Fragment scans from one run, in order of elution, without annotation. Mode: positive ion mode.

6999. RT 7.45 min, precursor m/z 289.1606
40.9609; 33 | 60.0527; 33 | 70.0672; 100 | 112.0861; 33 | 116.0663; 33 | 124.9282; 33

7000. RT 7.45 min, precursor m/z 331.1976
58.0625; 50 | 70.0660; 100 | 84.0782; 100 | 98.9790; 100 | 100.0725; 50 | 116.0663; 50 | 123.0552; 50 | 129.0931; 50 | 150.0577; 50 | 244.1651; 50

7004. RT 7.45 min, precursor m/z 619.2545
70.0684; 47 | 86.0924; 16 | 129.0915; 16 | 245.0639; 16 | 270.1224; 16 | 316.1155; 63 | 387.1389; 100 | 387.1582; 79 | 473.2195; 32 | 619.2461; 32

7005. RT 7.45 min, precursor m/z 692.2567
70.0696; 9 | 380.1780; 4 | 397.2153; 4 | 475.2054; 4 | 546.1619; 4 | 546.2177; 9 | 674.2975; 9 | 690.0794; 4 | 692.2590; 100

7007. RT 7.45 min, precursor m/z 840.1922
661.1240; 4 | 667.1754; 4 | 711.1085; 8 | 711.1498; 8 | 711.1760; 8 | 796.1754; 8 | 796.2071; 8 | 818.3616; 12 | 818.3857; 8 | 840.1928; 100

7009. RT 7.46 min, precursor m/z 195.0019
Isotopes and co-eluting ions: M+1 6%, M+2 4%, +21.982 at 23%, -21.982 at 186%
152.0682; 100

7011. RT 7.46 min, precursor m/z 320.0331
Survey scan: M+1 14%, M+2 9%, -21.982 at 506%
97.0246; 50 | 274.9991; 50 | 275.0177; 100 | 303.0249; 50

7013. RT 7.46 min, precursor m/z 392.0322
71.0766; 33 | 72.0800; 33 | 104.1076; 33 | 124.9330; 100 | 124.9455; 67 | 129.1028; 33 | 149.0285; 33 | 150.0251; 33 | 221.0100; 33 | 290.0673; 33

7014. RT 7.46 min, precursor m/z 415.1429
73.0808; 33 | 112.1130; 33 | 123.0490; 100 | 124.9455; 33 | 129.1331; 33 | 130.0866; 33 | 195.0356; 33 | 243.0927; 67 | 266.0845; 33 | 415.1414; 100

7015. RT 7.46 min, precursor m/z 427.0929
97.0302; 28 | 147.0741; 79 | 171.0702; 38 | 200.9336; 100 | 203.0406; 47 | 227.0632; 38 | 249.0486; 54 | 306.0805; 56 | 329.0065; 38 | 347.0355; 47

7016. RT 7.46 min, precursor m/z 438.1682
60.0451; 40 | 81.0307; 20 | 126.0601; 100 | 138.0502; 40 | 186.0840; 40 | 204.0831; 40 | 235.0861; 60 | 276.1678; 60 | 292.0931; 40 | 323.1374; 60

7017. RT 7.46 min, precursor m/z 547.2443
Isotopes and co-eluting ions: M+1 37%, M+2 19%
70.0614; 4 | 250.0809; 4 | 327.1383; 4 | 355.1239; 9 | 438.7098; 4 | 529.1993; 4 | 529.2285; 4 | 547.2498; 100

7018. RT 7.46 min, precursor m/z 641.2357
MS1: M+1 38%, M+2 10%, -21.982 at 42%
397.1679; 7 | 480.2151; 7 | 508.1900; 7 | 508.2343; 7 | 526.2037; 4 | 526.2296; 4 | 547.2465; 4 | 584.6391; 4 | 639.2181; 4 | 641.2412; 100

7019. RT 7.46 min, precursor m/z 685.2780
222.0704; 25 | 263.1404; 75 | 263.1472; 75 | 315.1595; 50 | 430.0759; 50 | 564.2501; 50 | 598.2300; 50 | 607.2861; 100 | 607.3276; 50 | 641.2982; 75

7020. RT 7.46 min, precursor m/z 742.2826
70.0614; 100 | 120.0728; 100 | 213.1387; 100 | 427.0069; 100 | 641.2911; 100 | 680.3065; 100 | 737.3642; 100

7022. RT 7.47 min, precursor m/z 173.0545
45.0354; 3 | 56.0512; 2 | 57.0349; 7 | 62.9631; 5 | 70.0661; 3 | 71.0671; 2 | 72.0788; 3 | 73.0796; 2 | 80.9750; 48 | 98.9861; 100

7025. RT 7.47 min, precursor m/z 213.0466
69.0325; 50 | 69.0360; 25 | 71.0067; 25 | 85.0292; 100 | 87.0456; 25 | 97.0246; 50 | 98.9847; 75 | 110.0632; 25 | 110.0720; 50 | 137.0005; 25

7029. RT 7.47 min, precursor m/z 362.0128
70.0614; 33 | 86.0912; 33 | 97.0302; 33 | 128.0733; 33 | 134.9816; 67 | 136.0547; 33 | 150.0096; 100 | 150.0767; 33 | 166.0622; 100 | 212.0630; 67

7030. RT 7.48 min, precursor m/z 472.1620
70.0614; 100 | 70.0684; 100 | 84.0808; 100 | 114.0526; 100 | 129.0932; 100 | 191.0916; 100 | 193.0917; 100 | 211.0207; 100 | 231.0593; 100 | 245.1037; 100

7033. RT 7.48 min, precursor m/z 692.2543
346.0362; 5 | 368.0213; 5 | 369.0221; 5 | 369.0383; 5 | 648.2311; 5 | 692.2446; 100

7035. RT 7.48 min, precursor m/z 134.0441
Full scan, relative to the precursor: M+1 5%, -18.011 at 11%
74.0184; 100

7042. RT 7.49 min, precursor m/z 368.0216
70.0672; 35 | 97.0232; 17 | 110.0676; 35 | 124.9377; 35 | 134.0299; 17 | 142.9453; 100 | 156.0798; 35 | 256.9789; 52 | 350.0236; 35 | 368.0267; 35

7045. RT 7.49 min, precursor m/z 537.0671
281.0558; 100 | 282.0508; 100 | 282.0697; 100 | 416.2244; 100 | 535.4209; 100

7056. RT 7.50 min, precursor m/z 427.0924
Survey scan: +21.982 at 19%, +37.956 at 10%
136.0596; 42 | 146.0176; 31 | 146.0312; 52 | 147.0791; 52 | 171.0756; 52 | 200.9334; 73 | 203.0544; 68 | 211.0246; 42 | 249.0551; 100 | 347.0247; 52

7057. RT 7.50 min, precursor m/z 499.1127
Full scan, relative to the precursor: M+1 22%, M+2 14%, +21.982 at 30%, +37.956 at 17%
130.0512; 39 | 177.0264; 52 | 192.0269; 100 | 194.0515; 39 | 231.0421; 89 | 235.0234; 39 | 267.0479; 39 | 277.0323; 39 | 370.0808; 82 | 424.0787; 52

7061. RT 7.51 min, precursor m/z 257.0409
69.0371; 33 | 81.0370; 100 | 83.0467; 33 | 90.0564; 33 | 97.0301; 33 | 98.9819; 67 | 110.0676; 33 | 111.0442; 67 | 114.0586; 33 | 156.0816; 33

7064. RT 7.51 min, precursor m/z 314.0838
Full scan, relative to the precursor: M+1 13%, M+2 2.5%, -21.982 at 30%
226.0542; 33 | 226.0711; 33 | 296.0522; 33 | 296.0716; 100

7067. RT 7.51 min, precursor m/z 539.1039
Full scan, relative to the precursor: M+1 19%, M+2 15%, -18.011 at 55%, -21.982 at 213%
70.0602; 8 | 171.0683; 8 | 232.9964; 17 | 377.0474; 8 | 401.0588; 8 | 419.0818; 100 | 431.0642; 8 | 503.0898; 8 | 539.1014; 41

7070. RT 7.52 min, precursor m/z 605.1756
60.0407; 7 | 138.0486; 7 | 186.0763; 15 | 204.0831; 22 | 204.0971; 22 | 314.0827; 30 | 314.1026; 15 | 442.9583; 100 | 442.9790; 22 | 605.1719; 37

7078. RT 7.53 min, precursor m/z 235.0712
43.0159; 20 | 57.0295; 40 | 84.0408; 40 | 85.0279; 60 | 102.0573; 20 | 106.0217; 20 | 123.0536; 80 | 124.0548; 100 | 137.0497; 40 | 137.0596; 40

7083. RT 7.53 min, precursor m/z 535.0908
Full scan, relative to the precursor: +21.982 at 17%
96.0511; 4 | 112.0474; 100 | 114.0585; 4 | 212.0321; 7 | 212.0485; 11 | 216.0038; 7 | 226.0604; 7 | 226.0773; 7 | 324.0572; 28 | 324.0825; 11

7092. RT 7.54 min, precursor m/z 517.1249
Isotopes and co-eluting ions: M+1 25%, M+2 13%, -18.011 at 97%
97.0258; 100 | 112.0473; 19 | 177.0299; 28 | 211.0081; 38 | 211.0224; 38 | 223.0763; 47 | 355.0624; 79 | 433.0908; 28 | 481.0830; 38 | 481.1108; 28

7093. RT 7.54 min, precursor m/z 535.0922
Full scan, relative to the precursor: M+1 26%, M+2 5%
112.0473; 100 | 136.0480; 19 | 212.0361; 25 | 212.0463; 12 | 216.0078; 12 | 226.0666; 12 | 226.0792; 12 | 324.0544; 25 | 324.0722; 25 | 428.0376; 12

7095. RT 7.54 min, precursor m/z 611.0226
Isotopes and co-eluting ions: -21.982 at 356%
104.0529; 10 | 238.9647; 5 | 350.9674; 5 | 350.9832; 10 | 356.0746; 10 | 368.9973; 20 | 369.0053; 20 | 405.9613; 5 | 448.9639; 100 | 611.0169; 20

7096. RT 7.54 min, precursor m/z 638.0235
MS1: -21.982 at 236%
200.9412; 5 | 212.0361; 8 | 216.0140; 17 | 234.0182; 10 | 296.9568; 8 | 314.9570; 5 | 329.0136; 5 | 347.0376; 5 | 426.9975; 100 | 427.0933; 5

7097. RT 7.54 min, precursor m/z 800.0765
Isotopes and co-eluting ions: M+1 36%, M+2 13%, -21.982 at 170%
132.0700; 6 | 136.0480; 6 | 154.0515; 6 | 154.0637; 9 | 212.0443; 6 | 396.0758; 16 | 426.9975; 100 | 589.0362; 21 | 589.0669; 9 | 638.0274; 31

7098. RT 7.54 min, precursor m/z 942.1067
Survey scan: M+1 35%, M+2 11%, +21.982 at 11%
136.0627; 14 | 330.0620; 8 | 501.0237; 3 | 613.0262; 4 | 613.0715; 6 | 789.0258; 5 | 807.0558; 3 | 807.0838; 3 | 924.1300; 3 | 942.1155; 100

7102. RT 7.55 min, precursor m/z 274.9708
41.0356; 33 | 72.0788; 33 | 97.0232; 67 | 98.1003; 33 | 136.0466; 100 | 136.0662; 100 | 144.1036; 33 | 215.9999; 67

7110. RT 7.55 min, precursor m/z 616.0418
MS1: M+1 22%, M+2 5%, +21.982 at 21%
90.0565; 2 | 114.0676; 5 | 194.0263; 2 | 194.0360; 1 | 212.0467; 100

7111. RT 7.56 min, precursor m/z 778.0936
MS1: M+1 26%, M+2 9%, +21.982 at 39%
114.0661; 3 | 132.0783; 2 | 194.0380; 2 | 212.0446; 100 | 292.0163; 2 | 374.0928; 3 | 374.1145; 3 | 615.9952; 2 | 616.0440; 8 | 616.1033; 3

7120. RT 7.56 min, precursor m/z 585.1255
97.0260; 98 | 98.0266; 48 | 132.0799; 10 | 212.0405; 100 | 227.0611; 8 | 274.9664; 9 | 292.9848; 14 | 308.0331; 10 | 405.0056; 26 | 406.0073; 54

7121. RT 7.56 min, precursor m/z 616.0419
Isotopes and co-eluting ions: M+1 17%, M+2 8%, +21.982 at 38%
90.0578; 1 | 114.0661; 3 | 194.0263; 1 | 212.0446; 100 | 292.0067; 1

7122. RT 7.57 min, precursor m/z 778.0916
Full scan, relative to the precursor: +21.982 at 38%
90.0525; 1 | 114.0601; 1 | 114.0706; 2 | 132.0735; 1 | 212.0405; 100 | 374.0928; 2 | 616.0405; 7

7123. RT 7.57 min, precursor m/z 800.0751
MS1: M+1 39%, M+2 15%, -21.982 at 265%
212.0323; 8 | 216.0081; 8 | 234.0251; 8 | 396.0765; 8 | 426.9924; 100 | 506.9616; 8 | 589.0372; 21 | 589.0577; 19 | 619.9950; 8 | 638.0143; 29

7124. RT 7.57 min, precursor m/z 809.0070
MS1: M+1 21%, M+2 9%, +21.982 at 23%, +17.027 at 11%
97.0274; 61 | 274.9734; 11 | 292.9704; 11 | 307.0277; 17 | 307.0376; 11 | 404.9999; 100 | 484.9628; 33 | 501.0308; 9 | 711.0153; 11 | 809.0186; 17

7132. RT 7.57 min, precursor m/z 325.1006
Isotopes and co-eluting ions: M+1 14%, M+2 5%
41.0401; 5 | 44.0497; 7 | 69.0336; 5 | 84.0808; 3 | 90.0564; 32 | 97.0287; 80 | 113.0329; 7 | 114.0661; 36 | 132.0783; 100 | 212.0466; 11

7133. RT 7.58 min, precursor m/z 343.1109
44.0497; 4 | 72.0799; 6 | 90.0564; 26 | 97.0246; 1 | 97.0329; 1 | 98.0265; 1 | 114.0631; 2 | 132.0767; 100 | 212.0384; 1 | 263.1517; 1

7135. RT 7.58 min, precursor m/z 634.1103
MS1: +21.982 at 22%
114.0676; 5 | 132.0815; 4 | 212.0425; 100 | 325.0979; 2 | 387.0699; 2 | 423.0899; 24

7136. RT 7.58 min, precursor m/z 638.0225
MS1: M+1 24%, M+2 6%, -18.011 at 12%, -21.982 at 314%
114.0631; 5 | 132.0767; 3 | 136.0580; 5 | 212.0364; 3 | 216.0308; 13 | 234.0228; 9 | 296.9596; 7 | 329.0115; 5 | 426.9951; 100 | 506.9678; 5

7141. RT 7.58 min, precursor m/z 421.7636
69.0324; 1 | 97.0287; 100 | 113.0344; 3 | 176.9928; 2 | 209.0554; 2 | 227.0631; 3

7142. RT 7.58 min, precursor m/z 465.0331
97.0232; 50 | 114.0631; 100 | 137.0515; 25 | 212.9192; 25 | 287.0857; 25 | 333.9595; 50 | 351.9585; 25 | 391.6951; 25

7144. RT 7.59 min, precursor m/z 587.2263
84.0408; 33 | 97.0301; 67 | 98.0321; 33 | 138.0469; 33 | 138.0568; 33 | 168.0638; 67 | 204.0891; 100 | 204.0951; 67 | 212.0486; 67 | 366.1232; 67

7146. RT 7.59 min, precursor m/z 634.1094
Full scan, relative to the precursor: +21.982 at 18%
70.0613; 1 | 114.0631; 5 | 132.0734; 5 | 212.0466; 100 | 227.1309; 2 | 292.0090; 2 | 405.0535; 2 | 405.0705; 5 | 423.0841; 25 | 426.9806; 2

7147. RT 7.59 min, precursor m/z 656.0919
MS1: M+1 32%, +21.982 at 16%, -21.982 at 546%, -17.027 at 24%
212.0343; 13 | 212.0445; 13 | 216.0184; 79 | 234.0035; 13 | 234.0186; 51 | 295.9700; 13 | 313.9930; 38 | 329.0880; 25 | 427.0532; 25 | 445.0517; 100

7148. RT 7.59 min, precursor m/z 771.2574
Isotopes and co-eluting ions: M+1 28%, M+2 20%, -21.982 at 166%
349.0750; 6 | 550.1726; 3 | 768.8764; 3 | 771.2512; 100

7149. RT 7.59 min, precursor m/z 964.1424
306.0509; 15 | 330.0548; 8 | 423.0725; 8 | 500.0372; 15 | 635.0856; 100 | 771.2668; 15 | 829.0696; 15 | 829.0939; 23 | 829.1222; 23 | 829.1748; 15

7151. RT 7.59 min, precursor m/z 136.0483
91.0526; 100

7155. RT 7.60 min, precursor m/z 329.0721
70.0625; 11 | 84.0524; 27 | 98.9804; 11 | 114.0525; 16 | 123.0739; 11 | 134.0688; 33 | 136.0891; 34 | 151.0974; 27 | 180.0738; 21 | 197.1034; 100

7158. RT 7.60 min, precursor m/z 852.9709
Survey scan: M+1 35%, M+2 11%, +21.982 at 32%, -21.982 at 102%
86.0963; 3 | 212.0383; 3 | 350.9835; 3 | 401.1739; 3 | 426.9803; 5 | 426.9920; 10 | 448.9791; 100 | 459.7682; 3 | 528.9468; 25 | 561.2461; 5

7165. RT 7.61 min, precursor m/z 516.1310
70.0601; 8 | 90.0484; 8 | 149.0403; 8 | 180.0870; 90 | 180.0983; 100 | 181.0916; 50 | 212.0424; 59 | 214.0401; 8 | 272.0079; 8

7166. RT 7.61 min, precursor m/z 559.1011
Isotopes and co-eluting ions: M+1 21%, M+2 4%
136.0628; 39 | 180.0908; 8 | 346.9828; 1 | 348.0674; 100

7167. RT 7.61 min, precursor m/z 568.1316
70.0695; 25 | 177.0319; 100 | 231.0378; 38 | 306.0703; 38 | 421.0572; 38 | 421.0774; 62 | 421.1091; 50 | 475.0889; 50 | 550.1063; 38 | 550.1459; 50

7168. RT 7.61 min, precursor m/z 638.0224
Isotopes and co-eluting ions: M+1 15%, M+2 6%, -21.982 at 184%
136.0415; 3 | 212.0485; 3 | 216.0162; 22 | 234.0227; 13 | 296.9546; 4 | 314.9672; 4 | 329.0164; 4 | 426.9890; 100 | 506.9421; 3 | 506.9674; 3

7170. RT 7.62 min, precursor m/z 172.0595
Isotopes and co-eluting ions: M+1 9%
97.0662; 100

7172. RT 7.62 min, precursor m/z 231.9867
57.0678; 9 | 70.0626; 5 | 72.0764; 5 | 74.0583; 5 | 116.0694; 5 | 118.9162; 5 | 133.0896; 9 | 146.0654; 14 | 160.0763; 14 | 161.0806; 100

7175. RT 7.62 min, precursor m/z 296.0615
56.0449; 33 | 56.0512; 33 | 61.0094; 33 | 74.0559; 33 | 84.0525; 100 | 86.0951; 67 | 97.0247; 33 | 102.0503; 100 | 102.0631; 67 | 184.0691; 67

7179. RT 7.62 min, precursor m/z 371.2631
73.0424; 6 | 84.0795; 12 | 97.0288; 6 | 111.0369; 6 | 129.0533; 6 | 183.1532; 12 | 197.1668; 100 | 225.1552; 12 | 243.1672; 12 | 371.2581; 90

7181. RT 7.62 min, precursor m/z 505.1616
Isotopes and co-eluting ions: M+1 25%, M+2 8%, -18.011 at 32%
90.0472; 6 | 90.0578; 17 | 132.0751; 100 | 136.0400; 6 | 212.0283; 6 | 216.0206; 6 | 276.1375; 6 | 293.9888; 6

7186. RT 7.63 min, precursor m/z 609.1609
72.0788; 33 | 102.0560; 33 | 104.1047; 100 | 184.0786; 67 | 187.0822; 67 | 204.0872; 67 | 204.0952; 33 | 205.0821; 67 | 398.0367; 33 | 398.0844; 33

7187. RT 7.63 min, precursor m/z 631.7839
72.0788; 33 | 104.0474; 67 | 136.0712; 33 | 212.0365; 67 | 229.0942; 33 | 428.9926; 67 | 515.7224; 67 | 515.7351; 67 | 565.2689; 67 | 566.2716; 100

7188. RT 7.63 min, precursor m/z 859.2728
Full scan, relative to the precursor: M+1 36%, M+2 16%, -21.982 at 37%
535.0668; 2 | 566.4120; 2 | 568.1993; 28 | 656.3062; 2 | 810.1063; 2 | 810.1623; 2 | 815.3181; 2 | 827.1169; 2 | 840.9717; 2 | 859.2778; 100

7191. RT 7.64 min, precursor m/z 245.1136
69.0324; 14 | 70.0625; 28 | 84.0769; 14 | 90.0524; 14 | 95.0183; 14 | 97.0301; 100 | 112.0489; 42 | 132.0685; 14 | 142.0311; 14 | 166.0603; 14

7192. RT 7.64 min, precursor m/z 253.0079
59.0593; 100 | 98.9818; 100 | 100.0346; 100 | 113.0253; 100 | 120.9598; 100

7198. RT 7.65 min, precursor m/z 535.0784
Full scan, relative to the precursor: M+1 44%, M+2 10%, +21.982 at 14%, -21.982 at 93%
96.0567; 5 | 112.0445; 11 | 112.0519; 21 | 136.0514; 26 | 216.0142; 38 | 226.0710; 57 | 234.0270; 16 | 306.0360; 11 | 324.0522; 100 | 437.1744; 11

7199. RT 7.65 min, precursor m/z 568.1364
177.0320; 100 | 231.0485; 40 | 243.0465; 60 | 297.1460; 40 | 346.0439; 40 | 421.0919; 100 | 475.0645; 40 | 475.0951; 40 | 550.1097; 40 | 550.1526; 40

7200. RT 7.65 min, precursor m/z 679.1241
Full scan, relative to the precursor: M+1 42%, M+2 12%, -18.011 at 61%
235.0751; 35 | 348.0648; 69 | 348.0937; 35 | 428.0351; 100 | 500.0338; 52 | 500.0558; 69 | 500.0809; 52 | 539.0554; 52 | 540.0281; 52 | 540.0543; 52

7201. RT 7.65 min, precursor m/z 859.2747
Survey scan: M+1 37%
568.1719; 100 | 568.2021; 77 | 568.2490; 11 | 815.2932; 6 | 856.6056; 11

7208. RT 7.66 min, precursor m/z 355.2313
58.0604; 11 | 70.0684; 11 | 84.0820; 73 | 97.0287; 44 | 129.1059; 11 | 130.0512; 11 | 131.0467; 11 | 131.9942; 11 | 136.0612; 100 | 250.0963; 44

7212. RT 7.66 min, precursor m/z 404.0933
60.0396; 6 | 60.0461; 6 | 72.0429; 18 | 72.0489; 6 | 84.0395; 6 | 84.0434; 12 | 85.0253; 6 | 144.0562; 12 | 162.0771; 100 | 162.0914; 18

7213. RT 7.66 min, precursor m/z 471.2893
60.0418; 10 | 72.0811; 100 | 97.0329; 10 | 112.0460; 31 | 136.0612; 20 | 178.0693; 10 | 203.0464; 10 | 325.2194; 20 | 386.0033; 20 | 471.2833; 41

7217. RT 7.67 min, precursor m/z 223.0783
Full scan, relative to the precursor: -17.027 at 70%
56.0459; 5 | 70.0684; 30 | 84.0434; 5 | 88.0211; 52 | 95.0224; 10 | 112.0489; 100 | 134.0298; 20 | 207.0203; 5

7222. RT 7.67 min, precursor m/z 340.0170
78.0331; 20 | 97.0273; 20 | 123.0567; 100 | 136.0563; 80 | 164.9251; 20 | 262.9328; 20

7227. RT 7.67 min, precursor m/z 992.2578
86.0963; 60 | 226.1238; 80 | 272.1563; 100 | 272.1794; 60 | 371.1440; 80 | 470.2223; 100 | 488.2296; 60 | 488.2607; 60 | 497.2599; 60 | 568.3160; 60

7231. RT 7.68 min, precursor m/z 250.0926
58.9935; 67 | 58.9989; 67 | 69.0289; 33 | 97.0246; 100 | 101.0208; 67 | 112.0266; 67 | 117.0174; 67 | 140.0152; 67 | 186.0187; 67 | 250.0896; 67

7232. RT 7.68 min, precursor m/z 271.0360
70.0648; 5 | 93.0398; 5 | 110.0719; 100 | 152.0663; 5 | 156.0727; 5 | 169.9636; 5

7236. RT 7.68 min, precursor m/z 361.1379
70.0672; 67 | 72.0763; 33 | 84.0782; 67 | 115.0858; 33 | 122.0704; 33 | 136.0629; 33 | 152.0282; 33 | 175.1207; 33 | 237.0874; 100 | 241.0853; 67

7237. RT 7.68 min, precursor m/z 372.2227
84.0820; 100 | 86.0598; 33 | 114.0540; 33 | 129.0963; 67 | 130.0432; 67 | 147.0826; 67 | 197.1587; 67 | 198.1742; 100 | 208.1075; 33 | 244.1167; 67

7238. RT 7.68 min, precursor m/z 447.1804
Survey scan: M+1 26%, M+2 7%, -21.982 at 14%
70.0648; 40 | 112.0534; 40 | 126.0553; 20 | 130.0977; 20 | 158.0928; 20 | 175.1133; 40 | 175.1244; 40 | 290.1364; 40 | 290.1532; 100 | 447.1825; 40

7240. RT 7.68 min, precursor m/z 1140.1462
568.2958; 100 | 1136.5498; 50 | 1136.9905; 50 | 1137.5781; 50

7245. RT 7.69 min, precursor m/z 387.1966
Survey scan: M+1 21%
70.0612; 26 | 175.1243; 26 | 254.1592; 39 | 254.1726; 39 | 255.1077; 26 | 255.1391; 26 | 255.1548; 26 | 272.1653; 100 | 370.1751; 26 | 387.1993; 39

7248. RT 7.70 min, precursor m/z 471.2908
72.0822; 83 | 97.0300; 12 | 112.0488; 89 | 113.0327; 8 | 136.0578; 100 | 137.0677; 8 | 289.0290; 12 | 306.0554; 21 | 348.0645; 21 | 471.2859; 27

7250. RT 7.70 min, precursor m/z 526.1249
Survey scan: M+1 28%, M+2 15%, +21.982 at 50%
177.0430; 50 | 211.0162; 50 | 231.0568; 50 | 235.0210; 50 | 247.0078; 50 | 247.0254; 100 | 322.0440; 75 | 322.0566; 100 | 397.0692; 50 | 397.1057; 50

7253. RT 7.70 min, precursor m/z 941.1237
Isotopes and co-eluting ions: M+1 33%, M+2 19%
112.0577; 4 | 306.0455; 4 | 555.1038; 4 | 594.0500; 4 | 594.0808; 4 | 612.0802; 25 | 806.0661; 11 | 923.0965; 7 | 923.1392; 7 | 941.1367; 100

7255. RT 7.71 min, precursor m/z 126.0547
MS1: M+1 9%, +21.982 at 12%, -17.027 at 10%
42.0345; 100

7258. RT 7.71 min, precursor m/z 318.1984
70.0624; 50 | 70.0707; 50 | 84.0807; 50 | 110.0719; 50 | 112.0860; 50 | 130.0783; 50 | 146.9836; 75 | 172.1026; 50 | 190.0902; 75 | 318.1998; 100

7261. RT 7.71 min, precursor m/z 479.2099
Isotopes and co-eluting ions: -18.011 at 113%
85.0719; 10 | 154.1318; 10 | 156.1428; 20 | 156.1516; 20 | 259.1411; 10 | 335.1594; 10 | 364.1437; 10 | 408.1245; 10 | 479.2109; 100

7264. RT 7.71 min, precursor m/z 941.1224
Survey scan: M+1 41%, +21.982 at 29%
112.0459; 10 | 612.0455; 12 | 612.0803; 17 | 788.0511; 7 | 806.0342; 7 | 806.0622; 10 | 806.0941; 10 | 830.0641; 10 | 830.0925; 10 | 941.1152; 100

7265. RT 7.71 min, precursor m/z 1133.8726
272.1607; 100 | 371.1464; 40 | 371.1626; 40 | 470.2188; 60 | 470.2493; 40 | 488.2168; 40 | 488.2385; 80 | 488.2603; 40 | 497.2720; 60 | 568.2853; 60

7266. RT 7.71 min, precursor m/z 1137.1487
272.1514; 22 | 371.1545; 11 | 470.2219; 11 | 488.2012; 11 | 497.2626; 22 | 568.2887; 11 | 590.2886; 11 | 940.9341; 11 | 1134.5885; 11 | 1137.1411; 100

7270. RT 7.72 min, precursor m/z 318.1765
70.0636; 67 | 84.0433; 67 | 84.0768; 67 | 95.0594; 100 | 110.0778; 67 | 130.0912; 100 | 146.9769; 67 | 172.0953; 67 | 172.1045; 100 | 190.1000; 67

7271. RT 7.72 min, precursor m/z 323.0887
84.0433; 50 | 104.9940; 50 | 126.0536; 50 | 131.0498; 50 | 148.0418; 50 | 177.0132; 100

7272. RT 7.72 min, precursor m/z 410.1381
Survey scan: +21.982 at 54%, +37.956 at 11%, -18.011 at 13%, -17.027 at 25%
70.0613; 100 | 70.0695; 100 | 85.0240; 100 | 136.0579; 100 | 171.0424; 100 | 197.0935; 100 | 198.1148; 100 | 231.0612; 100 | 231.0719; 100 | 255.0652; 100

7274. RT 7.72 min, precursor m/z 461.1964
46.0662; 50 | 70.0648; 100 | 144.0646; 50 | 152.0558; 100 | 152.0628; 50 | 158.0556; 50 | 175.1225; 100 | 269.1301; 50 | 273.1260; 100 | 290.1316; 100

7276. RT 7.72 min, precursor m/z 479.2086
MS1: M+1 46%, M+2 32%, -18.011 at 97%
85.0745; 33 | 120.0773; 67 | 132.0685; 33 | 156.1499; 67 | 267.0754; 33 | 269.1923; 33 | 364.1278; 33 | 408.1474; 100

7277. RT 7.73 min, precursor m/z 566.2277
126.0505; 80 | 226.0878; 40 | 244.0881; 100 | 327.1379; 20 | 329.0928; 20 | 345.1320; 40 | 346.1064; 40 | 363.1471; 40 | 447.1586; 20 | 479.2112; 20

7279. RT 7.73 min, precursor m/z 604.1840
70.0625; 100 | 503.1335; 100 | 542.1559; 100 | 586.2773; 100 | 586.3079; 100 | 590.1454; 100

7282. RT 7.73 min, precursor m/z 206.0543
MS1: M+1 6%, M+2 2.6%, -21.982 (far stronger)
70.0638; 50 | 71.0707; 100 | 80.0496; 100 | 82.9956; 50 | 85.0811; 50 | 86.0899; 50 | 98.9820; 50 | 101.0266; 50

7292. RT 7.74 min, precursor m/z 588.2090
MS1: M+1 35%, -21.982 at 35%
70.0614; 8 | 104.0546; 4 | 152.0682; 4 | 227.1120; 4 | 310.1629; 4 | 384.1837; 4 | 457.1632; 4 | 468.1561; 8 | 526.2201; 12 | 588.2022; 100

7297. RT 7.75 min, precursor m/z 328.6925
70.0638; 50 | 84.0512; 75 | 98.9834; 75 | 112.0848; 25 | 115.0814; 25 | 116.0619; 25 | 128.0019; 25 | 136.0860; 50 | 151.0925; 50 | 197.1057; 100

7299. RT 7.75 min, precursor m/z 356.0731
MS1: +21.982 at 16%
59.0594; 15 | 76.0414; 60 | 97.0261; 30 | 124.0143; 45 | 130.0450; 45 | 136.0597; 100 | 181.0238; 30 | 227.0379; 45 | 251.0998; 30 | 285.0656; 30

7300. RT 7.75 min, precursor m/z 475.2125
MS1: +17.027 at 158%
70.0591; 33 | 70.0696; 33 | 116.0664; 33 | 129.1012; 33 | 158.0859; 67 | 172.0624; 33 | 240.0765; 33 | 287.1359; 67 | 304.1488; 33 | 304.1685; 100

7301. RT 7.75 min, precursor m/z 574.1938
70.0626; 25 | 155.0739; 8 | 363.0057; 8 | 454.1456; 8 | 455.1284; 8 | 473.1405; 17 | 473.1619; 8 | 512.2022; 8 | 522.9437; 8 | 574.2009; 100

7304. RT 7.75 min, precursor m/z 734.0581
70.0673; 13 | 136.0630; 67 | 136.0728; 13 | 348.0574; 27 | 348.0810; 27 | 409.9983; 13 | 410.0210; 27 | 428.0443; 40 | 731.7621; 13 | 734.0637; 100

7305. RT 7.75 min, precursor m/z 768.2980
70.0673; 12 | 444.0328; 12 | 768.2926; 100

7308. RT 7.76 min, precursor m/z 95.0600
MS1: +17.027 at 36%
42.0354; 100 | 68.0540; 100

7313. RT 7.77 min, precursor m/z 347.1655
70.0590; 33 | 86.0977; 33 | 98.0572; 33 | 120.9629; 67 | 122.9867; 33 | 126.0506; 100 | 150.0491; 33 | 150.0612; 33 | 175.1190; 67 | 206.0148; 67

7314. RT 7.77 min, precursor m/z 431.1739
70.0661; 100 | 98.9805; 33 | 102.0545; 33 | 130.0561; 33 | 136.0596; 100 | 137.0581; 33 | 148.0556; 33 | 155.0912; 33 | 187.0744; 67 | 284.1243; 67

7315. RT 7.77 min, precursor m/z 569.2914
70.0625; 23 | 129.0963; 8 | 147.1065; 8 | 325.2221; 15 | 343.2371; 100 | 370.8546; 15 | 423.2200; 15 | 555.7836; 46 | 556.2906; 23 | 561.2698; 15

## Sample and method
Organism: Homo sapiens
Mass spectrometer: ABI Sciex 6600 TripleTOF
Strain: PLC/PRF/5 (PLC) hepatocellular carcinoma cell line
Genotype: circLARP2 knockout
Material: Cultured cells
Sample: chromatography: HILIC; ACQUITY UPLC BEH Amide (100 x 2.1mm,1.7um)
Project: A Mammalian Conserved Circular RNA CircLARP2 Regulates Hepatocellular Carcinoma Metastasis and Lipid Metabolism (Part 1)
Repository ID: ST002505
